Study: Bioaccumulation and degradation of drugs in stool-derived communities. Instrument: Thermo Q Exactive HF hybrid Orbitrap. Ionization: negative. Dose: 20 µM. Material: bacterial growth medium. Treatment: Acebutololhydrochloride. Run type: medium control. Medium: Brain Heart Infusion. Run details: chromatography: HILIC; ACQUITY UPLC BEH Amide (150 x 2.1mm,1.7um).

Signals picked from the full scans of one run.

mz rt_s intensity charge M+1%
231.932 20 4.1e6 - -
115.920 20 2.6e6 - -
100.933 20 2.0e6 - -
257.035 21 1.8e6 1 9
112.985 21 8.1e6 - -
217.017 21 1.6e6 - -
128.035 23 1.9e6 - -
393.278 24 2.2e6 1 23
128.035 24 2.6e6 1 5
256.134 24 2.8e6 1 18
144.045 25 2.1e7 1 10
242.140 25 4.2e6 1 14
180.103 25 2.8e6 - -
166.050 25 2.8e6 - -
121.029 25 3.2e7 1 8
150.019 25 1.1e7 1 7
228.124 25 3.8e6 - -
150.055 25 2.1e6 1 7
204.066 25 1.7e6 - -
112.985 26 3.2e7 1 2
189.076 26 2.0e7 1 9
187.007 26 1.7e7 1 7
158.924 26 1.6e7 - -
195.114 26 7.2e6 1 9
188.986 26 3.8e6 - -
68.995 26 3.4e6 - -
154.980 26 3.2e6 - -
126.904 26 3.1e6 - -
136.040 26 3.0e6 1 9
178.880 26 2.4e6 - -
122.024 26 2.4e6 1 7
203.002 26 2.3e6 - -
160.920 26 2.1e6 - -
229.098 26 1.8e6 - -
126.952 26 5.8e6 - -
190.928 26 4.5e6 - -
146.938 26 2.8e6 - -
61.987 27 2.7e6 - -
160.841 27 1.8e6 - -
162.839 27 1.7e6 - -
193.090 28 3.9e6 1 8
84.950 28 2.3e6 - -
82.953 28 6.2e6 - -
242.140 28 2.1e6 - -
228.124 29 5.9e6 1 10
137.024 29 2.3e6 - -
253.062 29 1.9e6 1 14
130.087 29 2.9e6 - -
101.024 29 2.0e6 - -
214.108 29 1.8e6 1 13
200.093 30 4.1e7 1 10
156.102 30 1.1e7 1 9
299.161 30 1.8e6 1 15
112.985 30 1.4e7 - -
234.077 30 3.8e6 1 13
200.129 31 1.1e7 1 11
126.952 31 3.1e6 - -
140.035 31 8.5e6 1 7
126.952 32 1.1e7 - -
151.039 32 5.2e6 1 9
307.073 32 4.0e6 1 20
142.087 32 3.1e6 1 8
131.071 32 3.4e7 1 6
186.077 32 1.0e7 1 10
175.061 32 5.3e6 1 8
137.024 32 4.4e6 1 8
107.049 32 3.7e6 1 6
234.113 32 3.0e6 1 13
186.113 32 4.6e6 1 8
428.186 32 3.2e6 1 23
82.953 33 9.9e6 - -
84.950 33 3.9e6 - -
167.046 33 2.3e6 1 9
129.019 33 3.0e6 1 5
145.050 34 7.4e6 1 8
115.003 34 2.9e6 1 4
210.077 34 2.3e6 1 13
153.066 34 1.7e6 1 8
117.055 35 4.0e7 1 6
89.024 35 8.2e6 1 9
165.055 35 5.7e6 1 10
84.950 35 2.3e6 - -
218.049 35 2.1e6 1 10
89.024 36 2.3e7 1 3
112.985 36 1.3e7 - -
129.055 36 3.5e6 - -
161.045 36 3.2e6 1 7
218.085 36 1.9e6 1 10
129.055 37 6.0e6 - -
172.097 37 1.6e7 1 8
103.039 37 1.2e7 1 4
110.957 37 7.7e6 1 1
61.987 37 3.0e6 - -
61.987 38 1.0e7 - -
259.109 38 3.7e6 1 16
158.082 38 3.6e6 - -
187.861 39 2.3e6 - -
61.987 40 1.6e7 - -
61.987 40 1.6e7 - -
146.965 40 3.3e6 - -
214.880 41 8.5e6 - -
216.877 41 2.7e6 - -
241.899 41 1.5e7 1 2
158.045 41 2.3e6 1 8
158.082 42 1.3e7 - -
110.975 42 2.7e6 - -
144.066 42 2.8e6 - -
89.023 43 9.0e6 - -
61.987 43 2.2e7 - -
144.066 43 8.6e6 1 6
112.985 44 1.7e7 - -
158.082 44 1.7e7 1 8
130.050 44 5.5e6 1 5
206.082 44 4.9e6 1 12
193.090 44 3.7e6 1 8
68.995 44 1.7e6 - -
187.042 44 1.6e6 - -
61.987 44 1.4e7 - -
217.052 44 2.1e6 1 7
129.055 45 1.1e7 1 7
184.061 45 1.8e6 1 10
165.040 45 5.7e6 1 7
172.061 45 1.8e6 - -
163.039 45 1.7e6 1 9
101.024 46 3.2e6 1 5
161.081 46 3.2e6 1 8
202.108 46 2.9e6 1 12
247.063 46 2.4e6 1 11
131.034 46 1.1e7 1 8
227.013 46 3.4e6 1 9
131.034 47 1.7e7 1 5
312.193 47 2.5e6 1 20
267.099 47 1.8e6 1 14
174.077 47 1.7e6 - -
112.985 48 1.3e7 - -
192.066 48 1.1e7 1 11
147.066 48 7.4e6 - -
230.013 48 6.9e6 1 8
144.066 48 5.1e6 - -
82.953 48 3.0e6 - -
183.082 48 1.2e8 1 10
111.019 48 4.7e7 - -
367.172 48 7.0e6 1 18
178.050 48 3.7e6 - -
182.076 48 2.8e6 - -
139.092 48 2.6e6 1 9
236.093 48 2.1e6 1 14
169.991 49 5.5e6 1 8
126.001 49 3.9e6 1 4
188.092 49 1.8e6 1 9
111.019 50 7.8e7 1 4
147.066 50 2.6e7 1 6
144.066 50 9.8e6 1 7
291.099 50 1.8e7 1 15
190.054 50 1.2e7 1 9
209.012 50 7.9e6 1 7
164.986 50 2.7e6 - -
61.987 50 2.2e6 - -
226.120 52 1.1e7 1 11
342.088 52 7.7e6 1 13
287.089 53 3.3e6 - -
89.023 54 1.2e7 - -
240.135 54 3.3e6 1 17
281.124 54 3.1e6 1 15
115.039 54 1.8e6 - -
136.991 54 2.0e6 - -
483.246 55 4.4e6 1 25
241.119 55 5.8e7 1 12
244.083 55 2.3e6 - -
331.115 55 1.8e6 1 15
144.066 55 3.2e6 - -
191.073 55 3.0e6 - -
198.077 55 1.6e6 1 14
89.023 56 4.1e8 1 3
100.040 56 2.4e6 - -
331.151 56 1.7e6 1 19
206.997 56 3.0e7 1 7
144.030 56 5.8e6 1 6
325.151 56 2.1e6 1 14
115.020 56 1.7e6 - -
189.057 57 3.4e7 1 7
218.103 57 3.4e7 1 11
188.061 57 8.0e6 1 6
187.041 57 6.4e6 1 7
243.968 57 4.6e6 - -
136.991 57 3.4e6 - -
99.008 57 1.7e6 - -
117.018 57 2.5e8 1 5
147.066 57 3.8e7 1 7
112.985 57 1.4e7 1 3
89.024 58 3.9e8 1 4
73.029 58 1.4e7 - -
437.215 58 2.0e6 1 20
336.130 58 4.1e6 1 15
116.035 59 3.9e6 - -
117.018 60 7.3e8 1 5
73.029 60 2.2e7 1 3
99.008 60 1.4e7 1 6
130.087 60 8.8e6 1 7
173.093 60 4.5e6 1 11
257.028 60 3.1e6 - -
82.953 60 2.5e6 - -
291.120 60 2.7e6 - -
89.024 61 1.2e8 - -
118.022 61 2.8e7 - -
288.965 61 2.3e6 - -
99.008 61 1.1e7 - -
116.996 61 1.0e7 1 5
176.038 61 2.2e6 - -
117.026 61 2.2e6 - -
116.994 62 5.5e6 - -
99.008 63 6.4e6 - -
275.104 63 3.4e6 1 13
117.040 63 2.5e6 1 11
118.022 63 1.3e7 - -
122.024 63 6.9e6 1 6
117.042 63 6.0e6 1 5
130.087 64 7.2e6 - -
133.050 64 2.2e6 1 7
238.021 64 2.1e6 1 7
225.088 65 7.0e7 1 11
451.184 65 4.2e6 1 23
328.188 65 3.0e6 - -
485.172 65 2.2e6 1 20
259.076 66 1.4e7 1 11
244.076 66 1.7e6 1 10
112.985 66 1.0e7 - -
453.200 67 2.5e6 1 22
227.104 67 3.2e7 1 11
212.056 69 2.1e6 1 12
188.056 69 1.8e6 - -
103.003 69 1.7e6 1 5
89.024 69 2.6e7 - -
291.099 72 2.7e6 1 21
89.024 73 1.6e7 - -
274.120 75 3.5e6 1 15
112.985 76 1.0e7 - -
145.061 76 2.4e6 1 6
207.077 76 2.8e6 1 11
102.055 76 2.0e6 1 4
133.050 77 1.1e7 - -
164.071 77 3.2e6 - -
130.050 77 3.1e7 1 5
88.040 77 4.2e6 1 4
204.087 77 2.4e6 1 9
340.188 77 2.3e6 1 17
222.077 77 1.9e6 1 13
422.112 77 1.7e6 - -
420.114 79 1.6e6 - -
133.050 79 2.8e7 - -
80.916 79 3.5e6 - -
78.918 80 3.1e6 - -
258.098 81 2.3e6 1 13
116.071 82 4.3e6 1 6
295.094 82 2.8e6 1 14
249.088 82 2.5e6 1 14
159.077 82 2.2e6 1 8
261.088 83 6.1e6 - -
133.050 84 6.3e7 1 6
225.088 84 3.0e7 1 10
188.092 84 2.5e6 1 9
156.066 84 2.6e7 - -
112.985 84 9.2e6 - -
87.008 84 2.3e6 - -
133.050 85 5.6e7 - -
116.071 85 2.9e6 - -
161.045 86 2.7e6 - -
156.066 86 2.9e7 1 8
210.088 87 6.8e6 1 9
256.094 87 1.8e6 1 13
184.061 88 2.0e6 1 9
197.056 89 2.6e6 1 10
112.985 89 1.2e7 - -
212.056 90 4.1e6 1 11
228.055 92 2.7e6 1 7
168.033 93 2.1e6 - -
133.050 93 2.8e7 - -
87.008 95 7.1e6 1 3
134.046 96 5.2e7 - -
112.985 96 1.4e7 - -
119.034 96 4.2e7 1 5
194.996 96 5.0e6 1 5
326.172 97 4.2e6 1 17
133.050 97 2.4e7 - -
361.162 97 3.1e6 1 15
112.985 97 1.7e7 1 2
375.177 97 2.1e6 - -
568.299 97 2.1e6 1 32
134.046 98 9.1e7 1 6
241.119 98 7.4e7 1 13
483.246 98 1.9e7 1 24
87.008 98 4.7e6 - -
248.040 98 4.2e6 1 8
355.112 98 4.2e6 1 15
216.051 98 1.8e6 1 11
135.044 98 1.6e6 1 8
381.203 99 4.8e6 1 21
335.198 99 2.1e6 1 19
116.034 99 2.1e6 1 5
135.030 99 3.2e6 - -
363.105 99 5.2e6 1 13
91.003 99 3.9e6 - -
245.060 99 3.8e6 1 10
116.034 100 2.6e6 - -
184.072 100 2.4e6 - -
485.189 100 1.8e7 1 22
119.034 100 4.5e6 - -
331.079 100 3.1e6 1 13
377.120 101 6.6e6 1 14
243.062 101 7.8e7 1 10
289.068 101 5.5e7 1 11
279.039 101 7.7e6 1 11
119.034 101 3.7e6 - -
489.130 101 2.0e6 1 19
111.019 101 1.8e6 - -
306.058 102 5.1e6 1 10
360.105 102 1.6e6 1 17
357.055 102 1.4e7 1 13
135.030 102 3.6e7 1 5
457.158 102 7.8e6 1 20
162.067 102 3.3e6 1 8
276.099 102 2.5e6 1 13
544.169 102 1.6e6 1 30
300.099 103 2.6e6 1 18
204.087 103 1.6e6 - -
455.142 103 5.7e6 1 21
191.019 103 2.1e6 - -
213.088 104 1.2e7 1 11
443.142 104 9.4e6 1 18
211.072 104 1.6e7 1 12
480.185 104 5.0e6 1 25
199.072 105 3.9e7 1 8
134.046 105 1.7e7 - -
478.169 105 7.8e6 1 24
112.051 105 2.3e6 - -
312.095 105 1.2e8 1 12
466.169 105 1.7e7 1 21
266.090 105 5.3e6 1 11
206.997 105 2.2e6 1 7
112.985 105 1.2e7 - -
380.083 105 6.4e6 1 12
249.055 105 1.8e6 - -
302.066 106 5.3e6 1 11
329.085 106 2.5e6 1 11
259.130 106 2.2e6 1 13
112.985 106 1.0e7 - -
161.045 107 5.5e6 - -
133.050 107 1.0e7 - -
400.147 107 2.3e6 - -
342.106 108 2.8e6 1 13
190.928 108 1.6e6 1 4
194.103 109 1.2e7 1 8
187.072 110 2.1e6 1 10
113.035 111 1.9e6 1 4
161.045 111 1.3e7 1 7
75.008 111 3.5e6 1 3
112.985 112 8.8e6 - -
291.099 113 3.2e6 1 16
338.172 113 1.7e6 1 16
275.104 114 1.3e7 1 14
312.157 114 4.1e6 1 15
503.215 114 3.9e6 1 28
540.268 114 1.7e6 1 34
290.115 114 2.8e6 1 17
151.025 115 5.2e7 1 6
91.003 115 3.7e6 - -
227.104 115 9.8e7 1 11
455.215 115 2.6e7 1 23
379.137 115 9.6e6 1 17
341.097 115 9.3e6 1 13
183.113 115 2.2e6 1 12
290.100 115 1.9e6 - -
277.156 116 2.7e6 1 18
112.985 116 1.2e7 - -
244.083 116 2.0e6 1 10
542.226 117 2.8e6 1 35
314.115 117 1.0e7 - -
407.167 118 2.2e6 1 20
112.985 118 1.0e7 - -
133.050 119 4.0e6 - -
179.056 119 3.4e6 1 6
293.049 119 4.2e6 1 9
342.240 119 3.4e6 1 18
374.209 119 2.2e6 1 25
89.024 119 1.7e6 - -
249.136 120 2.1e7 1 13
112.985 120 1.1e7 - -
295.141 120 3.5e6 1 13
494.262 120 1.1e7 1 27
215.033 121 2.1e6 - -
315.120 121 1.7e7 1 14
185.045 121 7.7e6 1 8
243.171 122 4.2e7 1 13
423.235 122 3.6e6 1 19
170.057 122 2.2e6 1 6
487.351 122 1.9e6 1 28
174.077 122 3.0e6 1 9
471.262 122 2.2e6 1 31
130.087 123 2.0e6 - -
263.140 123 1.8e6 1 13
